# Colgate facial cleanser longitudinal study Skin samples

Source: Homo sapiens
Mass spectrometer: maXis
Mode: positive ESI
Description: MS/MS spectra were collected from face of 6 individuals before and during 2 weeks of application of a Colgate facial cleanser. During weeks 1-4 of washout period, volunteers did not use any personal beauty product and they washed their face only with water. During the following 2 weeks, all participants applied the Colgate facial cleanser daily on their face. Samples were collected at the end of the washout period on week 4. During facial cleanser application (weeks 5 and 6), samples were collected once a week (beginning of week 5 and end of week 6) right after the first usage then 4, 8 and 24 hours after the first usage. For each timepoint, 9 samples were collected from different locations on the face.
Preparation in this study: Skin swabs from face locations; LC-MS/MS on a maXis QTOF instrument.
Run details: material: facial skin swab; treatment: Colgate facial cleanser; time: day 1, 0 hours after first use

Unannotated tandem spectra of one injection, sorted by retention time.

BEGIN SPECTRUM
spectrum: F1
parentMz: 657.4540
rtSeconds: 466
M/Z | Height
171.156 | 16
175.130 | 17
177.120 | 16
216.190 | 15
274.213 | 17
311.262 | 24
311.296 | 25
354.240 | 14
355.196 | 14
363.221 | 17
375.206 | 23
381.205 | 17
489.124 | 15
654.482 | 15
655.394 | 15
655.475 | 26
655.591 | 16
657.450 | 999
END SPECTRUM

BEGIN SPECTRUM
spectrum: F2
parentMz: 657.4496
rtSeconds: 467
M/Z | Height
141.078 | 58
161.130 | 55
195.135 | 54
231.102 | 64
231.131 | 54
247.216 | 57
317.157 | 55
325.143 | 81
333.188 | 92
355.173 | 130
385.298 | 74
391.225 | 68
435.319 | 65
637.423 | 59
654.466 | 122
655.431 | 231
655.487 | 55
657.446 | 999
END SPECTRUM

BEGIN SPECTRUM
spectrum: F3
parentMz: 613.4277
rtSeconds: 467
M/Z | Height
107.056 | 912
132.113 | 776
154.146 | 737
163.152 | 844
173.092 | 621
174.112 | 689
244.166 | 834
265.254 | 737
325.234 | 737
327.209 | 912
347.247 | 844
367.347 | 640
379.321 | 630
395.380 | 660
405.339 | 999
427.354 | 679
611.373 | 650
611.445 | 727
END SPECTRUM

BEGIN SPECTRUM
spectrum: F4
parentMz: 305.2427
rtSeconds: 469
M/Z | Height
109.106 | 999
123.112 | 765
187.145 | 469
259.045 | 851
303.148 | 728
END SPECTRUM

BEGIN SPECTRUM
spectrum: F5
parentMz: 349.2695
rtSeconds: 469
M/Z | Height
150.071 | 913
155.101 | 678
171.128 | 605
175.019 | 518
183.100 | 888
213.074 | 740
229.135 | 950
277.080 | 641
290.235 | 666
295.124 | 456
303.216 | 740
305.237 | 999
306.242 | 370
307.209 | 518
313.178 | 765
315.181 | 814
347.218 | 530
347.244 | 901
END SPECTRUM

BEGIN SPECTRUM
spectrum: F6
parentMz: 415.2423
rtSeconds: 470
M/Z | Height
97.060 | 999
115.079 | 306
133.101 | 448
161.136 | 945
191.184 | 300
201.137 | 355
211.126 | 453
213.190 | 344
242.282 | 361
247.149 | 421
273.213 | 311
295.099 | 338
309.276 | 552
378.199 | 344
381.224 | 344
381.328 | 650
399.319 | 377
413.282 | 437
END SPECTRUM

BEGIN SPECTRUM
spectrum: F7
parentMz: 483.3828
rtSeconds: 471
M/Z | Height
102.103 | 26
109.102 | 24
111.080 | 24
125.076 | 26
161.094 | 28
161.112 | 27
164.108 | 38
167.112 | 25
173.102 | 26
181.183 | 31
214.081 | 24
230.154 | 26
247.244 | 38
367.173 | 28
460.418 | 25
465.405 | 25
481.363 | 681
483.386 | 999
END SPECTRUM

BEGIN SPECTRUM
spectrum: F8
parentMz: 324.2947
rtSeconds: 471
M/Z | Height
95.085 | 216
97.062 | 238
111.082 | 398
111.124 | 259
153.097 | 168
163.143 | 190
169.151 | 166
171.137 | 270
177.169 | 168
181.164 | 224
263.131 | 160
265.258 | 347
266.262 | 326
279.219 | 192
283.201 | 337
283.230 | 179
283.267 | 999
284.274 | 160
END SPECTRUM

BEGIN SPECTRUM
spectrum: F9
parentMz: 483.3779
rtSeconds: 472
M/Z | Height
85.037 | 58
95.051 | 48
96.049 | 58
115.059 | 54
125.100 | 61
189.164 | 59
191.117 | 48
209.114 | 56
423.362 | 66
443.376 | 64
445.379 | 48
463.330 | 52
464.356 | 49
480.350 | 73
481.207 | 69
481.350 | 847
481.394 | 517
483.373 | 999
END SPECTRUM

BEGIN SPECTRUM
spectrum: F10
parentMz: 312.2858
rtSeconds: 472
M/Z | Height
95.093 | 84
97.105 | 66
111.124 | 61
113.081 | 43
123.123 | 45
162.144 | 61
175.153 | 56
212.178 | 44
235.245 | 206
253.262 | 145
254.259 | 52
265.247 | 57
271.267 | 999
272.267 | 231
289.275 | 104
289.294 | 88
295.139 | 51
310.321 | 77
END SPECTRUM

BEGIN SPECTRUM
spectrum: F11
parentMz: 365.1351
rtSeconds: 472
M/Z | Height
121.103 | 91
137.092 | 47
138.073 | 61
169.127 | 50
191.177 | 59
244.105 | 61
256.960 | 49
269.209 | 52
272.210 | 41
276.166 | 46
277.140 | 47
317.260 | 53
326.022 | 42
331.257 | 49
363.176 | 51
363.254 | 46
363.283 | 150
365.139 | 999
END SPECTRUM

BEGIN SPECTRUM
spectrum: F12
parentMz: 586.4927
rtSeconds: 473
M/Z | Height
123.084 | 77
135.112 | 97
225.229 | 116
252.239 | 76
262.257 | 127
263.239 | 272
280.267 | 188
294.253 | 107
295.254 | 111
298.286 | 95
299.274 | 116
312.259 | 407
330.269 | 223
532.475 | 74
550.489 | 245
568.502 | 999
569.518 | 530
570.502 | 90
END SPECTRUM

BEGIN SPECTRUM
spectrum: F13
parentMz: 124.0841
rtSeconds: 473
M/Z | Height
123.086 | 23
123.109 | 33
123.961 | 39
124.083 | 999
END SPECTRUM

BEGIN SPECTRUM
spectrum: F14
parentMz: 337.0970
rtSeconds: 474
M/Z | Height
83.078 | 40
181.075 | 39
190.152 | 34
217.079 | 35
225.173 | 40
241.112 | 35
248.129 | 56
291.285 | 44
293.282 | 33
305.240 | 37
307.249 | 45
310.320 | 35
321.318 | 34
335.137 | 75
335.180 | 126
335.215 | 49
335.256 | 47
337.101 | 999
END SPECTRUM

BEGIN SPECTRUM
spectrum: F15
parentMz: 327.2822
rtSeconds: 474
M/Z | Height
91.053 | 411
95.081 | 310
98.091 | 286
111.112 | 278
113.115 | 270
157.127 | 475
175.106 | 230
199.170 | 246
203.128 | 322
223.133 | 306
263.240 | 230
281.241 | 673
293.144 | 266
299.260 | 999
300.236 | 238
325.148 | 471
325.283 | 234
327.287 | 588
END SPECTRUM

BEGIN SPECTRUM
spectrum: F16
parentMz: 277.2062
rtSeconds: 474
M/Z | Height
91.050 | 999
121.097 | 878
149.134 | 818
167.029 | 636
173.035 | 485
178.074 | 757
191.086 | 681
191.157 | 863
195.113 | 651
203.162 | 469
218.051 | 303
END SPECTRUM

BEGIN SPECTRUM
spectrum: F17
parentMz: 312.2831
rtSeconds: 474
M/Z | Height
81.067 | 220
97.065 | 109
109.090 | 130
111.071 | 107
111.124 | 127
123.114 | 286
179.173 | 124
235.228 | 271
235.251 | 192
253.260 | 212
271.260 | 999
272.246 | 236
289.271 | 112
289.295 | 174
292.256 | 107
293.259 | 141
310.302 | 213
310.331 | 244
END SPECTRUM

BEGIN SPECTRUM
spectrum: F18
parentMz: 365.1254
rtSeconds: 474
M/Z | Height
95.085 | 303
126.025 | 424
183.107 | 192
255.233 | 697
291.143 | 515
307.148 | 373
328.268 | 313
345.338 | 747
348.318 | 585
361.133 | 384
363.287 | 999
END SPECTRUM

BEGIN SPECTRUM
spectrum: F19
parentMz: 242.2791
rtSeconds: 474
M/Z | Height
103.074 | 122
123.046 | 96
125.091 | 95
147.140 | 104
163.151 | 131
177.146 | 75
179.175 | 95
195.133 | 120
200.195 | 160
215.191 | 116
233.198 | 129
242.279 | 999
END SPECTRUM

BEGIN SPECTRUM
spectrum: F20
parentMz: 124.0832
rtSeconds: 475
M/Z | Height
123.077 | 96
123.969 | 26
124.042 | 92
124.088 | 999
END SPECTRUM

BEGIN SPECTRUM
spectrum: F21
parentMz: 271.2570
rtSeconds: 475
M/Z | Height
99.111 | 814
101.071 | 802
102.064 | 789
109.105 | 716
111.109 | 851
113.067 | 999
117.109 | 592
123.125 | 691
139.072 | 654
187.164 | 827
193.098 | 629
201.188 | 617
211.208 | 580
235.197 | 654
251.241 | 555
END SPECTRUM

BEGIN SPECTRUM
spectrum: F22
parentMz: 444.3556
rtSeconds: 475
M/Z | Height
95.043 | 480
95.057 | 396
117.068 | 467
117.098 | 889
118.097 | 616
135.087 | 460
173.135 | 525
175.111 | 545
175.136 | 428
189.068 | 623
233.184 | 999
287.172 | 486
295.245 | 402
305.206 | 415
335.245 | 486
410.350 | 623
424.833 | 454
442.311 | 772
END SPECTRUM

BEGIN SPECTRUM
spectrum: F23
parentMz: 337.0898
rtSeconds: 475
M/Z | Height
113.095 | 673
123.088 | 925
153.049 | 473
163.063 | 452
191.062 | 305
217.138 | 736
233.225 | 568
237.262 | 421
279.076 | 547
291.259 | 999
292.267 | 673
296.303 | 599
299.201 | 484
317.185 | 536
335.125 | 610
335.177 | 410
335.208 | 515
335.251 | 463
END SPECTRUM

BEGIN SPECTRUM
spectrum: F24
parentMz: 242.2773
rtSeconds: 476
M/Z | Height
95.077 | 154
101.058 | 113
103.078 | 128
115.061 | 156
195.161 | 106
213.804 | 40
215.183 | 999
223.186 | 125
233.218 | 151
END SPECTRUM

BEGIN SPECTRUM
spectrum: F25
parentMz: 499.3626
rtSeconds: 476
M/Z | Height
111.090 | 193
207.102 | 173
223.115 | 204
234.139 | 173
243.217 | 215
244.193 | 176
247.190 | 168
381.258 | 895
383.305 | 176
415.305 | 176
423.269 | 162
423.289 | 231
424.300 | 162
437.363 | 220
456.350 | 267
497.229 | 218
497.336 | 999
497.419 | 198
END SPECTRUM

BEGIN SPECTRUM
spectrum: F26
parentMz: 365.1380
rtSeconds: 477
M/Z | Height
123.111 | 147
129.091 | 111
135.114 | 118
163.051 | 231
167.041 | 120
169.061 | 123
222.116 | 111
237.085 | 135
243.080 | 135
251.232 | 116
301.227 | 120
307.189 | 144
346.294 | 111
363.141 | 108
363.199 | 106
363.228 | 106
363.268 | 265
365.142 | 999
END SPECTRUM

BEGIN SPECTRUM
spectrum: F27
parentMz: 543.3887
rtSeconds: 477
M/Z | Height
97.084 | 91
122.848 | 85
123.033 | 97
193.128 | 111
233.114 | 108
233.161 | 79
251.144 | 96
253.281 | 122
256.150 | 97
271.251 | 131
312.311 | 138
335.299 | 108
352.389 | 81
478.542 | 85
505.443 | 83
541.245 | 125
541.368 | 95
543.382 | 999
END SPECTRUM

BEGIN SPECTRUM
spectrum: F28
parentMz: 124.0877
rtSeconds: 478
M/Z | Height
106.073 | 999
END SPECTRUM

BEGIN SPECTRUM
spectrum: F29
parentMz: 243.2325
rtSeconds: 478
M/Z | Height
89.055 | 279
97.064 | 212
147.104 | 225
148.016 | 306
153.114 | 248
186.084 | 279
215.204 | 360
233.213 | 999
END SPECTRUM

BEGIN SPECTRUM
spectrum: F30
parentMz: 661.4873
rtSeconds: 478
M/Z | Height
109.065 | 367
125.093 | 619
135.075 | 318
135.119 | 270
155.102 | 354
175.142 | 292
271.181 | 283
279.196 | 296
307.212 | 389
337.099 | 535
359.259 | 327
376.237 | 354
391.214 | 279
461.329 | 305
546.394 | 336
659.379 | 296
659.438 | 999
659.551 | 380
END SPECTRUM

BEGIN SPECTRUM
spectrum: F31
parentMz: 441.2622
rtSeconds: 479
M/Z | Height
86.070 | 12
97.062 | 15
108.083 | 16
141.097 | 16
143.080 | 15
189.148 | 15
213.125 | 12
225.165 | 14
229.185 | 13
236.103 | 17
279.187 | 18
298.204 | 14
341.278 | 13
406.248 | 12
439.204 | 14
439.366 | 19
439.495 | 18
441.257 | 999
END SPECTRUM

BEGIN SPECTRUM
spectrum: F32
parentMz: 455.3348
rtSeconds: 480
M/Z | Height
103.036 | 145
110.071 | 140
138.060 | 135
151.098 | 523
159.135 | 142
175.146 | 228
181.126 | 174
205.084 | 165
217.145 | 137
255.081 | 184
269.259 | 226
298.300 | 162
375.346 | 432
376.343 | 216
377.324 | 157
414.319 | 155
453.361 | 218
455.340 | 999
END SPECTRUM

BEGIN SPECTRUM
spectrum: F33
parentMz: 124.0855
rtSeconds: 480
M/Z | Height
123.038 | 34
123.098 | 31
123.963 | 105
124.050 | 26
124.085 | 999
END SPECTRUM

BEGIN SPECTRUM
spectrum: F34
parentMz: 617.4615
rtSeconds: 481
M/Z | Height
117.094 | 206
177.090 | 194
183.122 | 176
189.096 | 173
225.116 | 272
275.180 | 276
307.171 | 227
307.207 | 179
309.199 | 263
317.173 | 566
350.277 | 176
361.171 | 182
391.173 | 191
418.309 | 218
615.330 | 224
615.371 | 279
615.417 | 575
617.458 | 999
END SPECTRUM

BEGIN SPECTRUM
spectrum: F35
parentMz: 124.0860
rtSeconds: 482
M/Z | Height
123.082 | 33
123.965 | 102
124.044 | 58
124.086 | 999
124.128 | 15
END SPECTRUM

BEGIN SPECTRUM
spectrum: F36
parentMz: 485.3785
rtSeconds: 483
M/Z | Height
111.037 | 124
116.124 | 115
117.088 | 135
159.139 | 140
183.103 | 117
187.094 | 157
209.109 | 135
209.167 | 142
216.154 | 148
240.187 | 137
243.237 | 999
271.148 | 155
283.227 | 155
285.268 | 124
293.201 | 148
482.342 | 173
482.391 | 222
483.346 | 210
END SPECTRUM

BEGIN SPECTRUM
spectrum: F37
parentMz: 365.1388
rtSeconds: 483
M/Z | Height
139.035 | 334
149.029 | 242
203.179 | 207
206.077 | 163
247.141 | 180
257.041 | 189
258.151 | 79
275.165 | 119
276.893 | 207
307.161 | 422
329.211 | 220
363.172 | 220
363.290 | 999
363.345 | 154
END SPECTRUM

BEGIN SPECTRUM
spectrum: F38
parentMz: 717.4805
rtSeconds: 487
M/Z | Height
99.080 | 53
173.106 | 88
173.138 | 64
175.154 | 86
218.153 | 58
251.130 | 59
335.141 | 67
361.199 | 55
375.208 | 59
441.287 | 66
444.283 | 55
452.202 | 57
583.445 | 57
659.472 | 128
691.468 | 65
715.465 | 165
715.518 | 108
717.470 | 999
END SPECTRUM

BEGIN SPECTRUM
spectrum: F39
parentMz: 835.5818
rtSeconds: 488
M/Z | Height
163.070 | 399
279.139 | 339
311.283 | 334
312.311 | 422
313.292 | 367
335.248 | 518
382.218 | 339
405.162 | 298
419.293 | 403
419.326 | 431
441.324 | 587
531.357 | 376
831.627 | 316
832.548 | 536
832.668 | 311
833.533 | 999
833.591 | 582
833.642 | 362
END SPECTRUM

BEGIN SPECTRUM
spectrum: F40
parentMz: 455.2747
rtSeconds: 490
M/Z | Height
95.054 | 545
141.043 | 484
166.124 | 636
181.147 | 383
193.110 | 858
193.146 | 696
200.194 | 666
255.129 | 474
267.120 | 454
283.094 | 999
307.157 | 404
311.066 | 373
335.300 | 464
407.340 | 404
413.279 | 404
417.224 | 686
452.304 | 495
453.352 | 646
END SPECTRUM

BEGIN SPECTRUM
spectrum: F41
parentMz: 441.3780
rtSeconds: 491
M/Z | Height
107.074 | 455
107.087 | 511
125.099 | 448
128.125 | 423
161.133 | 703
167.102 | 575
175.145 | 519
187.160 | 471
193.130 | 999
201.036 | 495
203.149 | 432
215.180 | 543
235.186 | 967
247.211 | 647
275.226 | 432
343.298 | 519
352.202 | 503
369.288 | 423
END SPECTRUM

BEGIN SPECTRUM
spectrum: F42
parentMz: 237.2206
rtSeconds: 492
M/Z | Height
83.041 | 268
83.092 | 408
105.070 | 341
109.103 | 283
121.090 | 191
137.142 | 176
163.074 | 298
173.129 | 246
177.166 | 195
192.150 | 147
197.092 | 44
219.212 | 143
220.282 | 151
237.224 | 999
END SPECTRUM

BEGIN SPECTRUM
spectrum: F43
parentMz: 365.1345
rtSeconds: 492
M/Z | Height
95.077 | 819
168.176 | 781
202.128 | 999
205.225 | 192
237.094 | 589
267.093 | 589
277.162 | 870
291.115 | 423
300.225 | 666
305.134 | 435
308.097 | 500
322.316 | 973
349.359 | 614
363.149 | 500
363.263 | 640
363.285 | 563
END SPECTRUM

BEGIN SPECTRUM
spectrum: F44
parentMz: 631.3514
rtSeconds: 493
M/Z | Height
95.051 | 620
209.105 | 698
210.120 | 646
215.126 | 629
265.124 | 723
327.157 | 612
401.262 | 749
511.380 | 620
511.439 | 999
521.377 | 913
527.390 | 698
528.419 | 612
551.431 | 973
551.463 | 637
628.510 | 629
629.350 | 663
629.446 | 749
629.474 | 784
END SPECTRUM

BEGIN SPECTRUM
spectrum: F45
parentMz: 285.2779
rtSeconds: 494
M/Z | Height
83.054 | 777
89.066 | 377
97.101 | 733
107.098 | 744
111.075 | 344
117.093 | 666
149.125 | 255
172.167 | 610
173.146 | 999
205.107 | 533
205.196 | 588
223.130 | 721
231.227 | 655
243.113 | 511
243.291 | 533
249.204 | 544
283.234 | 477
283.268 | 533
END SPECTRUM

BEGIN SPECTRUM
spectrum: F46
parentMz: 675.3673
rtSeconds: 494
M/Z | Height
115.067 | 23
117.088 | 30
133.086 | 23
175.127 | 24
186.094 | 25
221.142 | 22
329.173 | 23
341.273 | 23
351.199 | 28
375.267 | 24
555.379 | 56
555.430 | 87
556.390 | 26
593.891 | 23
595.398 | 33
673.348 | 42
673.459 | 72
675.366 | 999
END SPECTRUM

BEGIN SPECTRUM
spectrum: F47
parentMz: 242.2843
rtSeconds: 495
M/Z | Height
161.130 | 220
242.282 | 999
END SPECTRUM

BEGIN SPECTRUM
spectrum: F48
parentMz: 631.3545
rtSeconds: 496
M/Z | Height
217.118 | 348
223.072 | 543
224.066 | 344
266.987 | 311
285.027 | 493
299.076 | 626
301.049 | 381
355.074 | 439
356.077 | 319
357.054 | 348
357.095 | 406
371.117 | 862
373.120 | 999
511.371 | 369
513.372 | 336
613.385 | 319
628.386 | 311
629.445 | 485
END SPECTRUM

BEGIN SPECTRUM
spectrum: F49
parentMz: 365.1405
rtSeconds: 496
M/Z | Height
97.067 | 127
141.088 | 95
197.153 | 110
208.064 | 114
235.136 | 121
237.105 | 53
261.259 | 136
311.137 | 51
317.362 | 74
345.255 | 49
363.193 | 102
363.284 | 259
363.320 | 150
365.139 | 999
END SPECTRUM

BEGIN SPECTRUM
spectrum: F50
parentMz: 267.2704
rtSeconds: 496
M/Z | Height
109.108 | 228
163.151 | 999
197.073 | 666
249.140 | 526
END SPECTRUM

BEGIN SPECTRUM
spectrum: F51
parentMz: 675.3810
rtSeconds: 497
M/Z | Height
117.100 | 60
121.043 | 57
177.121 | 52
206.144 | 50
234.165 | 48
256.028 | 48
309.123 | 45
555.378 | 54
555.455 | 73
555.487 | 96
556.448 | 46
595.441 | 83
595.479 | 65
673.386 | 53
673.428 | 123
673.500 | 113
673.635 | 53
675.382 | 999
END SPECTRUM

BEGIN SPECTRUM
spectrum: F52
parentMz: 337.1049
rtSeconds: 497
M/Z | Height
107.085 | 666
153.081 | 648
175.144 | 576
241.245 | 450
275.256 | 459
293.179 | 306
298.305 | 999
304.307 | 288
335.171 | 576
335.188 | 612
335.215 | 297
335.268 | 243
335.319 | 387
END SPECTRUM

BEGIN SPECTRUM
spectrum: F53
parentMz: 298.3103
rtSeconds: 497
M/Z | Height
85.104 | 102
95.089 | 18
97.104 | 25
99.115 | 26
109.106 | 23
191.183 | 28
229.217 | 92
230.216 | 16
230.258 | 11
235.201 | 26
247.236 | 17
257.250 | 208
258.248 | 62
259.247 | 11
264.246 | 46
280.230 | 25
282.283 | 22
298.313 | 999
END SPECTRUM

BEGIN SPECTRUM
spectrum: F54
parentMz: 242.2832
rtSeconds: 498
M/Z | Height
83.086 | 117
125.132 | 63
242.286 | 999
END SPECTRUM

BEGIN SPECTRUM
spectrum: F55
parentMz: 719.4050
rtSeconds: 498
M/Z | Height
155.108 | 27
175.134 | 38
179.068 | 22
208.103 | 24
224.086 | 22
254.154 | 23
257.191 | 22
298.129 | 22
334.118 | 22
352.775 | 27
365.129 | 27
419.266 | 24
599.449 | 89
600.466 | 56
601.439 | 51
639.508 | 30
717.489 | 54
719.396 | 999
END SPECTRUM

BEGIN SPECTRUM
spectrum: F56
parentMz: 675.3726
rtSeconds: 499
M/Z | Height
115.080 | 21
161.144 | 22
237.101 | 24
239.098 | 33
376.291 | 24
417.218 | 22
459.663 | 23
531.382 | 23
555.408 | 68
556.424 | 28
557.409 | 25
595.415 | 75
595.457 | 29
599.449 | 27
617.465 | 25
673.457 | 34
673.479 | 36
675.366 | 999
END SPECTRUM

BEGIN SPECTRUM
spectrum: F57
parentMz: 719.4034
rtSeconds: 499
M/Z | Height
111.067 | 264
139.074 | 214
171.142 | 313
191.112 | 224
277.291 | 248
291.163 | 248
298.123 | 227
317.162 | 230
346.266 | 230
371.215 | 257
544.477 | 245
599.444 | 999
600.427 | 325
600.467 | 254
639.507 | 346
717.450 | 380
717.499 | 288
717.557 | 279
END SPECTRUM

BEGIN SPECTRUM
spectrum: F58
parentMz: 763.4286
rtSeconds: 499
M/Z | Height
101.070 | 27
171.133 | 25
184.072 | 36
295.214 | 28
308.160 | 29
309.125 | 31
321.132 | 27
392.359 | 26
419.323 | 34
423.251 | 27
463.218 | 27
643.473 | 149
644.469 | 43
644.514 | 33
663.481 | 30
760.585 | 27
761.549 | 34
763.432 | 999
END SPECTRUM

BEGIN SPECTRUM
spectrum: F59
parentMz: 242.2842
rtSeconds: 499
M/Z | Height
240.592 | 71
242.282 | 999
END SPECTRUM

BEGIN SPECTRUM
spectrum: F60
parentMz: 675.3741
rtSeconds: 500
M/Z | Height
99.043 | 54
116.082 | 43
169.089 | 38
219.131 | 46
248.156 | 44
291.105 | 46
321.211 | 44
361.254 | 40
399.205 | 45
417.231 | 67
555.421 | 158
585.461 | 40
595.422 | 72
652.393 | 43
659.412 | 42
672.507 | 52
673.478 | 140
675.374 | 999
END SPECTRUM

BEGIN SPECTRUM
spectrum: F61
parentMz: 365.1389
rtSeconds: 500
M/Z | Height
99.083 | 178
117.091 | 207
127.143 | 191
127.155 | 162
173.126 | 123
178.168 | 200
187.136 | 204
193.080 | 68
216.084 | 162
223.110 | 181
243.106 | 226
265.245 | 126
323.142 | 207
326.034 | 191
343.094 | 78
347.235 | 181
365.142 | 999
END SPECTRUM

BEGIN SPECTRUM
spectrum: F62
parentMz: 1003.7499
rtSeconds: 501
M/Z | Height
101.089 | 61
115.111 | 435
116.112 | 69
117.095 | 53
159.140 | 44
173.155 | 999
174.159 | 177
175.135 | 104
231.198 | 486
232.201 | 79
233.177 | 52
237.109 | 48
249.209 | 151
289.239 | 110
291.217 | 72
307.250 | 70
347.281 | 98
365.297 | 80
END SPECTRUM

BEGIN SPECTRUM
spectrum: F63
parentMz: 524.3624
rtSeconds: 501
M/Z | Height
101.060 | 514
109.070 | 318
115.115 | 307
173.160 | 999
197.115 | 402
207.107 | 307
226.216 | 346
243.180 | 665
255.232 | 329
273.175 | 519
299.287 | 452
311.257 | 787
331.225 | 363
483.353 | 413
509.346 | 340
509.403 | 396
521.391 | 832
522.639 | 631
END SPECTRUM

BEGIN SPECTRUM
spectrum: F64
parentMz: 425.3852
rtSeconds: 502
M/Z | Height
109.103 | 999
119.097 | 655
121.106 | 500
123.077 | 565
141.128 | 565
151.139 | 622
161.144 | 606
170.169 | 622
182.167 | 491
203.190 | 516
223.097 | 639
226.221 | 475
229.174 | 631
247.254 | 729
286.261 | 631
405.349 | 540
423.238 | 582
423.385 | 524
END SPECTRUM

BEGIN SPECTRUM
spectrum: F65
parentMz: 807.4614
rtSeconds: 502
M/Z | Height
117.105 | 66
225.121 | 63
285.156 | 69
337.213 | 69
367.219 | 65
391.215 | 65
687.424 | 75
687.478 | 108
687.540 | 95
688.469 | 71
688.544 | 88
707.522 | 75
804.606 | 87
805.520 | 63
805.565 | 123
805.641 | 100
807.460 | 999
807.472 | 982
END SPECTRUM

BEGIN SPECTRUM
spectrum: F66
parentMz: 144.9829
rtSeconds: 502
M/Z | Height
118.073 | 89
121.976 | 999
131.947 | 95
END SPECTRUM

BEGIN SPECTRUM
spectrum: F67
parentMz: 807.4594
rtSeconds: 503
M/Z | Height
135.117 | 30
168.096 | 36
169.057 | 33
195.142 | 29
219.103 | 37
220.186 | 33
293.149 | 34
353.186 | 35
587.362 | 34
633.367 | 31
687.520 | 75
688.515 | 30
705.518 | 30
728.555 | 30
804.588 | 36
804.646 | 53
805.570 | 71
807.456 | 999
END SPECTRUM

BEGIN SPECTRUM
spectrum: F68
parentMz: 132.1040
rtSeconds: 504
M/Z | Height
86.098 | 182
86.280 | 57
86.465 | 44
132.105 | 999
END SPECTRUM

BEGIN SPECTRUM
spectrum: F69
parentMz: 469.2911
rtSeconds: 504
M/Z | Height
97.059 | 384
111.113 | 362
176.140 | 318
210.138 | 291
215.182 | 362
220.101 | 318
223.079 | 285
225.153 | 362
229.145 | 296
252.078 | 428
265.108 | 472
291.133 | 274
359.209 | 274
407.338 | 318
429.290 | 335
450.370 | 313
467.281 | 477
467.352 | 999
END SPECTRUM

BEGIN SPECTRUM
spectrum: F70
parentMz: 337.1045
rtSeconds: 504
M/Z | Height
95.091 | 809
109.092 | 654
123.064 | 594
139.147 | 611
149.150 | 473
156.147 | 534
163.139 | 594
179.183 | 577
212.192 | 577
226.239 | 680
254.243 | 611
268.240 | 603
290.170 | 482
303.313 | 870
321.297 | 999
321.316 | 982
335.226 | 628
335.253 | 818
END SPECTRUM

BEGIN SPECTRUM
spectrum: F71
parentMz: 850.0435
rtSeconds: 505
M/Z | Height
175.134 | 165
232.111 | 159
247.943 | 163
287.923 | 163
324.212 | 161
416.918 | 165
469.267 | 186
551.161 | 157
563.964 | 231
584.022 | 215
635.837 | 155
732.607 | 182
807.942 | 650
808.011 | 999
808.066 | 409
808.963 | 248
847.567 | 175
848.522 | 262
END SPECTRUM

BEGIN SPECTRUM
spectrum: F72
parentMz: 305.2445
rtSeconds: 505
M/Z | Height
153.094 | 90
165.126 | 205
229.129 | 175
251.141 | 71
263.089 | 175
303.172 | 170
305.242 | 999
END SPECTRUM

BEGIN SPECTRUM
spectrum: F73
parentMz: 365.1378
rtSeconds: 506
M/Z | Height
112.119 | 543
139.111 | 521
166.093 | 999
200.052 | 836
207.177 | 619
247.141 | 282
249.148 | 554
291.235 | 315
305.233 | 369
308.303 | 445
349.323 | 532
358.150 | 402
363.143 | 728
363.245 | 424
END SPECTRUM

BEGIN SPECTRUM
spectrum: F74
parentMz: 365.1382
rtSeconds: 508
M/Z | Height
109.067 | 896
155.071 | 947
160.118 | 672
165.078 | 792
233.064 | 723
243.093 | 826
251.083 | 964
282.928 | 603
297.278 | 551
300.909 | 723
302.231 | 327
305.169 | 672
319.297 | 810
323.199 | 379
327.307 | 999
345.191 | 362
363.228 | 689
363.309 | 913
END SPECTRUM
